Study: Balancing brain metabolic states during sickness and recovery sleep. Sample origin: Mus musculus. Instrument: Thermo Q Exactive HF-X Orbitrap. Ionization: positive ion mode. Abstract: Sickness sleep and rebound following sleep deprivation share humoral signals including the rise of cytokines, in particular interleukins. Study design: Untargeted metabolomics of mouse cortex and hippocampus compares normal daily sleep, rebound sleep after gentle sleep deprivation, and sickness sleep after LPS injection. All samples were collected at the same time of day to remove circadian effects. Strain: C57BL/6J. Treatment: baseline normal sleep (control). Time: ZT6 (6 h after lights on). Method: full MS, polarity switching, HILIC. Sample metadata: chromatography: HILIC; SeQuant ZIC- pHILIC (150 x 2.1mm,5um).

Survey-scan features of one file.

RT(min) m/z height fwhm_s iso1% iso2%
1.48 345.2742 2.9e6 17 - -
1.48 432.2181 2.9e6 8 - -
1.48 432.2235 2.4e6 13 - -
1.48 302.3240 1.8e6 12 - -
1.48 282.9058 1.7e6 13 - -
1.48 285.6932 1.7e6 13 - -
1.48 72.0431 1.5e6 19 - -
1.48 263.2366 1.4e6 14 - -
1.48 147.0651 1.3e6 13 - -
1.48 614.5706 1.2e6 21 - -
1.48 384.7714 1.1e6 7 - -
1.48 403.3410 1.1e6 17 - -
1.48 473.2639 1.1e6 18 - -
1.48 145.1010 9.6e5 12 - -
1.48 415.2473 8.9e5 6 - -
1.48 254.2112 8.4e5 7 - -
1.48 493.4719 8.4e5 8 - -
1.48 412.7611 7.8e5 9 - -
1.48 72.0438 7.5e5 19 - -
1.50 348.3099 2.8e6 6 - -
1.50 285.2880 2.7e6 19 - -
1.50 441.2073 2.6e6 21 - -
1.50 104.0619 2.4e6 16 - -
1.50 285.2559 1.9e6 7 - -
1.50 263.1274 1.8e6 11 - -
1.50 123.1167 1.7e6 21 - -
1.50 249.2573 1.6e6 23 - -
1.50 553.5657 1.3e6 12 - -
1.50 173.1324 1.3e6 17 - -
1.50 402.3378 1.1e6 26 - -
1.50 416.1429 9.8e5 13 - -
1.50 211.1689 9.6e5 18 - -
1.50 347.2898 9.5e5 21 - -
1.50 157.1011 6.8e5 11 - -
1.50 121.1011 6.5e5 9 - -
1.50 85.3249 6.4e5 8 - -
1.52 270.2426 3.1e6 11 - -
1.52 108.0589 3.0e6 14 - -
1.52 250.1799 3.0e6 12 - -
1.52 357.2993 2.5e6 12 - -
1.52 285.2579 2.2e6 19 - -
1.52 103.0541 2.1e6 14 - -
1.52 104.0519 2.0e6 14 - -
1.52 141.8935 1.8e6 17 - -
1.52 81.0698 1.6e6 20 - -
1.52 253.2523 1.5e6 12 - -
1.52 226.2163 1.4e6 19 - -
1.52 155.1065 1.2e6 25 - -
1.52 85.0283 1.0e6 19 - -
1.52 133.1011 1.0e6 14 - -
1.52 80.0494 9.7e5 25 - -
1.52 256.2303 9.4e5 17 - -
1.52 344.2213 8.4e5 9 - -
1.52 85.1262 7.8e5 16 - -
1.54 387.1796 2.6e6 13 - -
1.54 373.2943 2.5e6 12 - -
1.54 735.6076 1.7e6 16 - -
1.54 613.5501 1.6e6 8 - -
1.54 104.0530 1.5e6 16 - -
1.54 142.1226 1.5e6 16 - -
1.54 375.3096 1.5e6 12 - -
1.54 453.2584 1.4e6 19 - -
1.54 83.0490 1.4e6 12 - -
1.54 340.3568 1.3e6 21 - -
1.54 327.3275 1.3e6 13 - -
1.54 141.8953 1.3e6 16 - -
1.54 385.3305 1.1e6 14 - -
1.54 92.0575 1.0e6 17 - -
1.54 123.0804 9.9e5 18 - -
1.54 149.0596 9.6e5 23 - -
1.54 108.3086 9.2e5 18 - -
1.54 326.3048 8.0e5 12 - -
1.54 143.1065 6.8e5 4 - -
1.54 173.0959 6.3e5 11 - -
1.56 415.1458 3.1e6 13 38 -
1.56 432.2548 2.7e6 7 - -
1.56 117.0697 2.4e6 14 - -
1.56 129.0545 1.8e6 11 - -
1.56 299.2576 1.8e6 13 - -
1.56 240.2320 1.8e6 16 - -
1.56 115.0541 1.7e6 12 - -
1.56 432.3134 1.6e6 13 - -
1.56 111.0439 1.6e6 14 - -
1.56 741.6388 1.5e6 25 - -
1.56 212.2006 1.4e6 13 - -
1.56 511.5188 1.3e6 14 - -
1.56 314.2683 1.3e6 16 - -
1.56 93.0698 1.2e6 11 - -
1.56 132.0807 1.2e6 12 - -
1.56 469.3475 1.2e6 17 - -
1.56 99.0440 1.0e6 17 - -
1.56 339.2890 9.2e5 12 - -
1.56 417.6825 8.7e5 10 - -
1.56 142.1459 7.7e5 17 - -
1.56 142.1446 7.2e5 17 - -
1.56 567.4707 6.8e5 14 - -
1.58 285.3070 2.9e6 10 - -
1.58 71.3237 2.8e6 13 - -
1.58 228.2319 2.7e6 11 - -
1.58 254.2474 2.4e6 17 - -
1.58 265.2522 2.3e6 16 - -
1.58 415.2333 1.9e6 13 - -
1.58 460.2684 1.8e6 17 - -
1.58 163.1479 1.3e6 14 - -
1.58 184.1695 1.3e6 21 - -
1.58 595.6126 1.2e6 21 - -
1.58 387.1927 1.2e6 10 - -
1.59 153.0909 3.0e6 14 - -
1.59 316.2842 2.9e6 20 - -
1.59 200.2007 2.8e6 11 - -
1.59 312.2527 2.0e6 16 - -
1.59 404.2060 1.8e6 8 - -
1.59 280.2633 1.7e6 12 - -
1.59 798.5310 1.6e6 17 72 -
1.59 299.1483 1.6e6 11 - -
1.59 458.2338 1.5e6 19 - -
1.59 276.2319 1.4e6 9 - -
1.59 214.1799 1.1e6 14 - -
1.59 242.2476 9.8e5 20 - -
1.59 415.2586 7.5e5 16 - -
1.59 268.2628 7.5e5 12 - -
1.59 151.1117 7.1e5 11 - -
1.59 127.1117 6.7e5 28 - -
1.59 332.2793 6.5e5 9 - -
1.61 566.5692 1.8e6 17 - -
1.61 125.0960 1.3e6 19 - -
1.61 316.2115 1.0e6 8 - -
1.61 284.2224 9.8e5 14 - -
1.61 119.0885 9.7e5 9 - -
1.61 170.1538 9.5e5 21 - -
1.61 323.3053 6.5e5 13 - -
1.61 484.2298 6.3e5 12 - -
1.61 264.1721 6.1e5 6 - -
1.61 245.2262 6.0e5 6 - -
1.63 212.1223 1.6e6 9 - -
1.63 714.6034 1.6e6 23 - -
1.63 242.2112 1.5e6 18 - -
1.63 292.1748 1.5e6 8 - -
1.63 415.1865 1.5e6 7 - -
1.63 200.1643 1.4e6 23 - -
1.63 120.0574 1.3e6 9 - -
1.63 175.1478 1.0e6 11 - -
1.63 266.1875 9.0e5 11 - -
1.63 432.2143 7.8e5 10 - -
1.63 247.2416 7.3e5 8 - -
1.63 122.0544 6.8e5 9 - -
1.65 298.2930 1.1e6 14 - -
1.65 172.1694 5.7e5 8 - -
1.65 285.2783 5.5e5 8 - -
1.67 284.3216 2.0e6 9 - -
1.67 285.2904 1.1e6 9 - -
1.67 181.1222 4.0e5 10 - -
1.69 284.2707 2.1e6 9 - -
1.69 97.0647 1.0e6 16 - -
1.69 344.3266 9.2e5 20 - -
1.69 378.3482 7.4e5 8 - -
1.69 169.0858 6.8e5 12 - -
1.71 284.3131 1.4e6 9 - -
1.71 71.0733 8.3e5 6 - -
1.71 161.0960 6.6e5 11 - -
1.71 314.2766 6.1e5 11 - -
1.71 326.3051 5.2e5 11 - -
1.71 249.1847 3.5e5 25 - -
1.72 186.1488 1.2e6 12 - -
1.72 121.1011 6.5e5 10 - -
1.72 173.1364 6.1e5 6 - -
1.72 137.0961 5.4e5 10 - -
1.72 137.1324 3.3e5 8 - -
1.72 157.1416 3.2e5 6 - -
1.72 317.2069 3.1e5 6 - -
1.74 284.3359 1.9e6 11 - -
1.74 122.0963 1.6e6 8 - -
1.74 432.2559 9.9e5 7 - -
1.74 344.2276 8.4e5 4 - -
1.74 282.9058 6.4e5 6 - -
1.74 713.6071 5.6e5 6 - -
1.74 410.2380 4.6e5 4 - -
1.74 437.1928 4.3e5 8 - -
1.76 256.1307 3.0e6 6 - -
1.76 232.1905 1.7e6 6 - -
1.76 253.1543 7.8e5 16 - -
1.76 254.1147 7.1e5 4 - -
1.76 188.1644 6.3e5 16 - -
1.78 185.1285 2.2e6 6 - -
1.78 346.2219 1.4e6 6 - -
1.78 480.3152 8.6e5 19 - -
1.78 165.0311 7.1e5 6 - -
1.78 292.2113 6.6e5 6 - -
1.78 108.0807 6.2e5 7 - -
1.78 489.3975 4.9e5 8 - -
1.78 230.1398 4.9e5 15 - -
1.78 117.0698 4.2e5 8 - -
1.78 144.0807 3.0e5 6 - -
1.80 166.0975 2.4e6 7 - -
1.80 239.1486 2.0e6 4 - -
1.80 238.1201 1.5e6 4 - -
1.80 256.1753 1.2e6 3 - -
1.80 165.1134 1.1e6 7 - -
1.80 126.0549 9.9e5 7 - -
1.80 152.0830 9.2e5 4 - -
